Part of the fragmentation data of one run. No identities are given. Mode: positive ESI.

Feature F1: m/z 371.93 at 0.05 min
strong (>30%): 354.81 355.75
medium (5-30%): 128.52 146.76 258.76
weak (<5%): 284.15

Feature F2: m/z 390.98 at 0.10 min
strong (>30%): 148.94 166.74 278.62
medium (5-30%): 260.38
weak (<5%): 112.65

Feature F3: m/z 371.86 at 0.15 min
strong (>30%): 354.85 355.87
medium (5-30%): 128.72 284.67 285.88 354.19

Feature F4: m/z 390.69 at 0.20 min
strong (>30%): 148.92 166.91 278.52
medium (5-30%): 260.52 279.30

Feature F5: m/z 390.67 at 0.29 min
strong (>30%): 148.95 166.66 278.70
medium (5-30%): 112.71 260.12

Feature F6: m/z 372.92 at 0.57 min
strong (>30%): 241.62 355.84 356.76
medium (5-30%): 286.83 354.87

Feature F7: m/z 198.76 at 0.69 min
strong (>30%): 180.86
medium (5-30%): 106.92 107.81 110.81 134.94 142.58 161.17

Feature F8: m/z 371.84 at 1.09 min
strong (>30%): 354.91 355.82
medium (5-30%): 146.58 258.73

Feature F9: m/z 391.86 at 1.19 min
strong (>30%): 148.96 166.77 278.60
medium (5-30%): 149.95 167.84 260.41

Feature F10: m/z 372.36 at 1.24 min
strong (>30%): 355.71 356.89
medium (5-30%): 128.71 129.54 286.04 354.62
weak (<5%): 146.71

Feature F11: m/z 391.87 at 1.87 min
strong (>30%): 149.06 166.78 278.72
medium (5-30%): 250.89 279.71

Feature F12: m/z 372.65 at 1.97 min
strong (>30%): 355.84 356.82
medium (5-30%): 128.78 129.90 259.88 268.80 284.41
weak (<5%): 286.58

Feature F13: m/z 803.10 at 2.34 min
strong (>30%): 412.96 647.30 730.42
medium (5-30%): 674.97 704.55 712.88 721.25 741.29 755.83 766.45

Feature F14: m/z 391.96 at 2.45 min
strong (>30%): 148.99 166.74 278.72
medium (5-30%): 260.51

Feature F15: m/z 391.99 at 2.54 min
strong (>30%): 149.01 166.76 278.73
medium (5-30%): 149.97 166.08 260.33
weak (<5%): 112.67 163.04 259.43

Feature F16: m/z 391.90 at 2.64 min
strong (>30%): 148.98 166.73 278.76
medium (5-30%): 260.18 260.82

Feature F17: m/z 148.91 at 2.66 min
strong (>30%): 116.70 134.46
medium (5-30%): 102.62 105.08 107.01 120.52 129.78 130.87 133.21 148.75

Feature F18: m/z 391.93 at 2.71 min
strong (>30%): 149.00 166.75 278.78
medium (5-30%): 260.44
weak (<5%): 279.69

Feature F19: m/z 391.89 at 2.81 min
strong (>30%): 148.99 166.78 278.67
medium (5-30%): 260.47

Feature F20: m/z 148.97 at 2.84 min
strong (>30%): 116.63
medium (5-30%): 91.80 129.77 130.83 134.55

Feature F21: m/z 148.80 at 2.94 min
strong (>30%): 116.67
medium (5-30%): 115.31 129.81 130.74 134.64
weak (<5%): 101.73

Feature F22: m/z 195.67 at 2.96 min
strong (>30%): 163.68 181.45
medium (5-30%): 88.71 132.81 162.72 166.57 176.76 180.62 183.30

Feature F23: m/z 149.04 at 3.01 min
strong (>30%): 116.72 134.70
medium (5-30%): 129.74 130.88 133.46

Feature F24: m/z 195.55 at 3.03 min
strong (>30%): 162.69 163.72 180.32
medium (5-30%): 119.72 125.07 148.85 176.76 178.17 181.31

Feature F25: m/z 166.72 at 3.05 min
strong (>30%): 134.11 134.75 148.78 152.64
medium (5-30%): 75.01 107.02 111.15 119.85 140.29 149.49

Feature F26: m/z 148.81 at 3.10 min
strong (>30%): 116.66 134.61
medium (5-30%): 103.58 115.76 129.97 130.82
weak (<5%): 101.77 132.10

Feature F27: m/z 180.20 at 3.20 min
strong (>30%): 162.70 165.06 166.48
medium (5-30%): 104.81 148.16 149.46 150.51 165.70
weak (<5%): 178.56

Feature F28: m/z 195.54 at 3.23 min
strong (>30%): 162.61 163.70 180.66
medium (5-30%): 124.80 158.69 176.75 177.76 181.45 192.36 195.60

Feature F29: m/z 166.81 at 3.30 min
strong (>30%): 119.93 134.72 148.91 152.57
medium (5-30%): 104.79 120.67 123.17 135.71 150.56 151.42

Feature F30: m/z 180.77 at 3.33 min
strong (>30%): 148.53 162.85
medium (5-30%): 104.59 105.66 122.85 144.79 149.47 150.79 165.80 166.63

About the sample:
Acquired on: LCQ Advantage
Study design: Pseudomonas aeruginosa PA14 was grown with or without the bile acid taurolithocholic acid (TLCA) to see how it alters specialized metabolism. Extracts were separated into fractions A-G and analysed by tandem MS, with media-only and media plus TLCA controls.
Preparation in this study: Culture extracts fractionated into seven fractions (A-G), each run in triplicate; LC-MS/MS on an LCQ Advantage ion trap.
This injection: treatment: untreated; run type: medium control
Dataset: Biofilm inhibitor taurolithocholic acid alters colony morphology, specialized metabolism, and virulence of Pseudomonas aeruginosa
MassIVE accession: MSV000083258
